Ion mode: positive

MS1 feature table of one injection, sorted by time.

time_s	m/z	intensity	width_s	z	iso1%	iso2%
200	819.246	3.9e3	3	-	-	-
200	724.849	3.9e3	2	2	66	-
200	869.614	3.8e3	3	-	-	-
200	623.196	3.7e3	3	-	-	-
200	369.146	3.7e3	2	-	-	-
200	708.306	3.7e3	1	-	-	-
200	714.812	3.6e3	3	-	-	-
200	713.835	3.3e3	3	3	141	-
200	939.737	2.0e4	4	3	109	-
200	846.467	1.2e4	2	-	-	-
200	905.915	1.1e4	3	-	-	-
200	906.100	8.8e3	3	-	-	-
200	651.362	8.0e3	4	-	-	-
200	849.866	6.2e3	3	-	-	-
200	849.966	5.6e3	4	-	-	-
200	247.083	5.0e3	3	-	-	-
200	725.174	4.7e3	3	-	-	-
200	944.069	4.7e3	4	-	-	-
200	943.955	4.6e3	4	-	-	-
200	771.148	4.3e3	2	-	-	-
200	857.466	4.0e3	4	-	-	-
200	706.888	3.1e3	2	-	-	-
200	939.848	2.5e4	5	-	-	-
200	940.183	1.8e4	6	-	-	-
200	651.212	1.7e4	3	-	-	-
200	939.624	1.2e4	4	3	201	-
200	849.760	6.6e3	3	-	-	-
200	664.610	6.6e3	2	-	-	-
200	664.746	5.8e3	5	-	-	-
200	940.517	4.5e3	5	-	-	-
200	848.265	4.3e3	5	-	-	-
200	848.369	4.1e3	4	-	-	-
200	996.810	3.7e3	3	-	-	-
200	942.408	3.6e3	3	-	-	-
200	944.407	3.4e3	2	-	-	-
200	906.460	3.2e3	3	-	-	-
200	857.673	2.9e3	3	-	-	-
201	705.559	1.6e4	4	-	-	-
201	766.856	1.3e4	2	-	-	-
201	846.573	7.9e3	2	-	-	-
